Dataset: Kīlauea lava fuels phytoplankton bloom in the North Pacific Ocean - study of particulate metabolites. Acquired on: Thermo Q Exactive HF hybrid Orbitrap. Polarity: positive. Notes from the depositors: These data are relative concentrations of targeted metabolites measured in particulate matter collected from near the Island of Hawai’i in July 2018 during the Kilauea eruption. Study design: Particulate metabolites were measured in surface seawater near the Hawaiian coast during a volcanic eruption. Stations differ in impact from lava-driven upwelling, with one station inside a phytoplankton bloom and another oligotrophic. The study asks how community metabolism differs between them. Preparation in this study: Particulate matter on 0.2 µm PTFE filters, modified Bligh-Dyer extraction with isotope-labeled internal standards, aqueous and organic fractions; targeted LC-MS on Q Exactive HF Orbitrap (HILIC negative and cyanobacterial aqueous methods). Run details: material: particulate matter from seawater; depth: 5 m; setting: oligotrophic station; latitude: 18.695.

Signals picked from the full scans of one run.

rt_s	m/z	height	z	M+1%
321	233.078	1.7e5	-	-
321	211.096	1.0e5	-	-
321	105.034	5.3e4	-	-
321	103.034	3.4e4	-	-
321	149.060	3.0e5	1	12
321	102.041	6.7e4	-	-
321	144.994	3.6e4	-	-
322	111.522	5.8e4	-	-
322	158.003	6.2e5	-	-
322	102.028	5.8e4	-	-
323	156.991	2.3e5	-	-
323	172.996	3.8e4	-	-
323	157.085	3.3e4	-	-
324	317.150	7.9e4	-	-
324	222.615	4.2e4	-	-
325	329.216	1.5e5	1	21
325	183.102	4.1e4	-	-
325	151.091	8.8e4	-	-
325	463.230	5.6e4	1	49
325	99.014	4.0e4	-	-
325	157.086	3.5e4	-	-
326	184.003	1.2e5	-	-
326	153.011	5.1e4	-	-
326	111.021	5.7e5	-	-
326	188.563	2.3e5	-	-
326	147.066	4.0e4	-	-
326	95.546	3.3e4	-	-
327	156.991	2.3e5	-	-
327	102.041	6.4e4	-	-
328	94.546	1.9e5	-	-
328	344.207	3.4e4	-	-
328	316.176	4.0e4	-	-
328	173.959	3.7e4	-	-
329	299.162	4.8e4	-	-
329	156.991	2.3e5	-	-
329	111.522	5.4e4	-	-
330	158.003	6.5e5	-	-
330	111.021	5.7e5	-	-
331	124.041	1.9e5	-	-
331	111.021	5.2e5	-	-
331	188.563	2.2e5	-	-
332	156.991	2.2e5	-	-
333	111.522	5.3e4	-	-
334	95.050	5.8e5	-	-
334	102.041	6.4e4	-	-
334	102.028	5.8e4	-	-
334	222.613	5.8e4	-	-
335	213.149	3.6e4	-	-
335	327.201	9.5e4	1	23
336	158.003	6.2e5	-	-
336	99.014	3.4e4	-	-
336	156.991	2.3e5	-	-
337	339.158	7.5e4	1	32
337	296.141	4.2e4	-	-
339	156.991	2.2e5	-	-
339	102.027	6.0e4	-	-
339	222.615	4.1e4	-	-
340	249.095	9.4e4	-	-
340	99.014	4.1e4	-	-
341	156.991	2.3e5	-	-
342	188.563	2.3e5	-	-
343	111.021	5.3e5	-	-
343	130.008	3.6e5	-	-
343	141.983	5.4e4	-	-
343	329.040	3.3e4	-	-
343	108.023	3.3e4	-	-
343	188.563	2.4e5	-	-
343	209.077	6.5e4	-	-
343	149.023	2.8e5	-	-
344	274.090	4.2e4	-	-
344	95.050	6.2e5	-	-
345	317.091	3.8e4	-	-
345	214.900	3.4e4	-	-
345	340.072	3.3e4	-	-
345	94.546	1.8e5	-	-
345	155.991	1.2e5	-	-
345	218.211	7.2e4	-	-
346	123.046	1.2e5	-	-
346	156.991	2.3e5	-	-
346	222.112	1.4e5	1	16
346	157.086	3.2e4	-	-
347	141.983	4.6e4	-	-
347	229.144	4.6e4	-	-
348	612.307	3.5e4	-	-
348	180.574	3.3e4	-	-
349	124.043	1.6e5	-	-
349	141.983	6.0e4	-	-
349	487.219	4.5e4	-	-
349	102.092	8.3e4	-	-
349	111.021	5.6e5	-	-
350	156.991	2.3e5	-	-
351	95.050	5.8e5	-	-
351	188.563	2.2e5	-	-
351	111.092	9.3e4	-	-
351	214.986	3.6e4	-	-
352	111.021	5.3e5	-	-
352	296.971	8.6e4	-	-
353	95.050	5.4e5	-	-
353	111.021	5.0e5	-	-
353	94.546	1.8e5	-	-
353	111.522	5.4e4	-	-
353	207.143	4.3e4	-	-
353	128.107	3.3e4	-	-
354	102.028	6.9e4	-	-
354	222.614	5.3e4	-	-
354	183.989	6.4e4	-	-
355	158.003	6.1e5	-	-
356	111.021	5.7e5	-	-
356	240.139	5.3e4	-	-
356	297.188	7.8e4	-	-
356	95.050	4.8e5	-	-
356	243.123	3.3e4	-	-
357	102.041	6.7e4	-	-
357	442.259	2.0e5	1	28
357	111.538	5.3e4	-	-
357	362.254	4.3e4	-	-
358	111.021	5.2e5	-	-
359	95.050	4.6e5	-	-
359	453.344	1.4e5	1	27
359	475.326	4.6e4	-	-
359	222.612	5.5e4	-	-
360	158.003	6.1e5	-	-
360	111.092	6.9e4	-	-
360	111.522	5.1e4	-	-
360	111.021	5.2e5	-	-
360	214.986	3.3e4	-	-
360	183.139	3.3e4	-	-
361	156.991	2.3e5	-	-
361	99.014	3.4e4	-	-
361	304.690	3.3e4	-	-
361	158.003	5.8e5	-	-
362	111.021	5.6e5	-	-
362	152.995	2.9e5	-	-
362	156.991	2.3e5	-	-
362	141.983	5.5e4	-	-
362	111.522	4.8e4	-	-
363	124.043	1.6e5	-	-
364	264.117	4.7e4	-	-
364	207.124	1.1e5	-	-
364	144.994	3.2e4	-	-
365	141.983	5.5e4	-	-
366	168.961	7.1e4	-	-
366	443.283	3.7e4	-	-
367	111.021	5.1e5	-	-
367	197.020	3.8e4	-	-
368	315.158	3.9e4	-	-
368	94.546	1.9e5	-	-
368	111.522	4.9e4	-	-
369	158.003	6.1e5	-	-
369	111.021	5.4e5	-	-
369	188.563	2.6e5	-	-
369	95.050	6.5e5	-	-
369	120.024	1.6e5	-	-
369	180.574	4.2e4	-	-
369	99.014	3.6e4	-	-
369	181.072	3.5e4	-	-
369	142.996	3.4e4	-	-
369	198.185	3.3e4	-	-
370	188.563	2.9e5	-	-
370	141.983	5.6e4	-	-
370	222.615	5.1e4	-	-
370	228.232	3.7e4	-	-
371	102.028	7.4e4	-	-
371	167.548	9.5e4	-	-
371	209.077	8.0e4	-	-
371	279.030	3.3e4	-	-
372	158.003	5.7e5	-	-
372	214.986	4.0e4	-	-
372	102.041	8.1e4	-	-
372	222.612	5.4e4	-	-
372	195.088	5.8e4	-	-
373	95.050	5.5e5	-	-
373	218.157	2.7e5	-	-
373	103.034	3.7e4	-	-
373	135.081	3.3e4	-	-
373	342.812	3.2e4	-	-
374	111.541	3.3e5	-	-
374	236.165	2.3e5	1	16
374	102.092	7.6e4	-	-
374	111.021	4.9e5	-	-
374	201.146	7.5e4	-	-
374	180.575	4.2e4	-	-
375	111.538	6.8e4	-	-
375	111.522	4.6e4	-	-
375	144.043	9.9e4	-	-
375	467.283	4.4e4	-	-
375	197.020	3.7e4	-	-
375	125.045	3.7e4	-	-
375	95.050	5.4e5	-	-
375	190.979	4.1e4	-	-
377	111.021	5.4e5	-	-
377	102.027	6.9e4	-	-
377	111.522	4.6e4	-	-
377	183.989	6.4e4	-	-
377	101.769	3.3e4	-	-
378	94.546	2.1e5	-	-
378	214.986	3.7e4	-	-
378	180.574	3.5e4	-	-
379	99.014	4.0e4	-	-
379	173.960	3.8e4	-	-
379	158.003	5.7e5	-	-
379	203.128	7.2e4	-	-
379	361.197	6.7e4	-	-
379	323.128	6.4e4	-	-
379	185.117	4.0e4	-	-
379	282.101	4.0e4	-	-
379	182.581	6.3e4	-	-
379	360.191	4.9e4	-	-
380	95.050	4.9e5	-	-
380	158.986	1.0e5	-	-
380	102.041	8.0e4	-	-
380	202.143	5.6e4	-	-
380	102.043	4.5e4	-	-
380	359.184	3.7e4	-	-
380	111.021	6.6e5	-	-
380	156.991	3.0e5	-	-
380	201.150	1.5e5	-	-
380	303.884	9.7e4	-	-
380	170.469	9.2e4	-	-
380	111.522	6.9e4	-	-
380	141.983	6.9e4	-	-
380	275.889	6.4e4	-	-
380	90.507	4.5e4	-	-
380	201.131	1.1e5	-	-
380	222.613	6.0e4	-	-
380	113.017	5.1e4	-	-
381	111.021	5.2e5	-	-
381	111.538	5.4e4	-	-
381	197.020	3.4e4	-	-
382	219.160	3.7e4	-	-
382	149.023	2.8e5	-	-
382	198.149	1.8e5	-	-
382	216.159	1.1e5	-	-
382	162.998	3.2e4	-	-
382	170.154	3.2e4	-	-
383	296.141	7.2e4	-	-
384	470.943	3.7e4	-	-
384	412.304	4.1e4	-	-
385	111.021	5.2e5	-	-
385	99.014	3.4e4	-	-
386	183.989	6.7e4	-	-
386	102.043	4.0e4	-	-
387	156.991	2.2e5	-	-
387	126.542	3.7e4	-	-
388	623.008	5.6e4	-	-
388	625.005	6.6e4	-	-
388	141.983	4.5e4	-	-
388	111.522	5.4e4	-	-
388	197.020	3.7e4	-	-
388	144.969	3.4e4	-	-
388	139.007	3.2e4	-	-
389	214.986	4.1e4	-	-
390	102.092	7.7e4	-	-
391	102.027	8.6e4	-	-
391	153.127	5.5e4	-	-
391	304.248	4.0e4	-	-
391	144.971	3.8e4	-	-
391	171.138	3.6e4	-	-
391	141.983	4.6e4	-	-
391	135.992	3.5e4	-	-
392	151.005	3.7e4	-	-
392	102.092	7.4e4	-	-
393	111.021	5.4e5	-	-
393	124.041	2.1e5	-	-
393	99.014	4.5e4	-	-
394	156.991	2.2e5	-	-
394	111.021	5.3e5	-	-
394	111.522	4.7e4	-	-
395	276.989	4.4e4	-	-
395	138.995	1.2e5	-	-
395	183.988	6.0e4	-	-
396	141.983	5.2e4	-	-
396	214.986	3.6e4	-	-
397	99.988	3.5e4	-	-
397	260.149	3.3e4	-	-
397	188.563	2.3e5	-	-
397	158.981	2.2e5	-	-
397	201.146	6.5e4	-	-
397	208.133	5.1e4	-	-
397	180.574	4.1e4	-	-
397	124.041	2.3e5	-	-
397	141.983	6.1e4	-	-
397	222.615	5.1e4	-	-
398	243.159	4.4e4	-	-
398	102.041	7.5e4	-	-
398	197.020	3.7e4	-	-
398	158.003	5.7e5	-	-
398	117.028	4.3e4	-	-
399	111.021	5.4e5	-	-
399	99.014	3.5e4	-	-
399	102.027	9.0e4	-	-
399	197.020	3.4e4	-	-
399	122.538	3.2e4	-	-
400	167.548	7.8e4	-	-
400	144.970	3.3e4	-	-
401	280.158	1.0e5	-	-
401	343.212	1.4e5	-	-
401	209.201	4.8e4	-	-
401	197.020	4.0e4	-	-
401	214.985	3.4e4	-	-
402	132.035	3.8e4	-	-
402	195.994	1.4e5	-	-
402	183.989	5.9e4	-	-
402	141.983	4.3e4	-	-
403	205.086	1.0e5	-	-
403	171.034	5.2e5	-	-
403	188.563	2.1e5	2	12
403	180.544	3.6e4	-	-
403	124.041	2.4e5	-	-
403	214.986	5.2e4	-	-
403	155.994	2.0e5	-	-
404	99.014	3.6e4	-	-
404	112.037	3.4e4	-	-
405	111.021	5.0e5	-	-
405	257.138	3.4e4	-	-
406	155.987	4.0e4	-	-
406	156.991	2.1e5	-	-
406	111.021	6.3e5	-	-
406	303.884	8.9e4	-	-
406	170.469	7.7e4	-	-
406	183.034	5.6e4	-	-
406	141.983	4.8e4	-	-
407	222.615	5.0e4	2	38
407	197.020	3.7e4	-	-
408	222.614	5.7e4	2	33
408	169.009	7.1e4	-	-
408	141.983	5.6e4	-	-
409	199.029	5.1e5	-	-
409	231.143	4.1e4	-	-
409	141.983	4.3e4	-	-
410	194.059	5.2e4	-	-
410	111.021	5.0e5	-	-
410	156.991	2.0e5	-	-
411	102.092	7.4e4	-	-
412	197.020	3.7e4	-	-
412	141.983	4.4e4	-	-
412	124.041	2.7e5	-	-
413	156.991	2.1e5	-	-
413	171.006	2.1e5	-	-
413	111.522	5.7e4	-	-
413	102.027	8.4e4	-	-
413	102.042	4.7e4	-	-
414	183.988	4.8e4	-	-
414	120.024	1.0e5	-	-
414	470.296	3.9e4	-	-
414	158.003	5.0e5	-	-
414	101.769	3.9e4	-	-
414	102.301	3.7e4	-	-
415	188.563	2.0e5	-	-
415	133.084	1.1e5	-	-
415	134.090	8.4e4	-	-
415	301.179	4.0e4	-	-
415	302.185	3.5e4	-	-
415	141.983	4.5e4	-	-
415	180.575	3.7e4	-	-
415	298.157	3.6e4	-	-
415	135.097	3.5e4	-	-
415	95.546	5.3e4	-	-
416	111.021	5.0e5	-	-
417	104.532	6.7e4	-	-
417	141.983	3.7e4	-	-
417	163.075	1.1e5	-	-
417	222.614	5.9e4	-	-
417	158.003	5.5e5	-	-
417	166.064	2.5e5	-	-
417	261.110	7.8e4	-	-
418	124.041	2.9e5	-	-
418	214.986	4.4e4	-	-
418	156.991	2.1e5	-	-
418	141.983	4.1e4	-	-
418	659.354	6.4e4	-	-
418	172.038	3.9e4	-	-
419	227.128	3.8e4	-	-
419	146.519	3.3e4	-	-
419	142.052	5.6e4	-	-
419	223.013	3.3e4	-	-
419	188.563	1.9e5	-	-
419	118.123	3.4e4	-	-
420	102.092	6.7e4	-	-
420	222.615	5.8e4	2	35
420	138.128	4.2e4	-	-
420	102.028	9.6e4	-	-
420	102.041	7.4e4	-	-
420	144.971	3.5e4	-	-
420	111.021	5.3e5	-	-
420	197.020	3.8e4	-	-
421	338.091	4.4e4	-	-
421	513.325	5.1e4	-	-
421	180.575	4.2e4	-	-
421	373.128	3.2e4	-	-
422	514.322	3.4e4	-	-
422	192.138	7.6e4	-	-
422	246.170	3.6e4	-	-
423	124.041	2.6e5	-	-
423	149.023	2.3e5	1	14
423	197.020	4.2e4	-	-
423	262.933	3.9e4	-	-
423	166.065	3.1e5	-	-
423	102.092	7.6e4	-	-
423	183.988	5.4e4	-	-
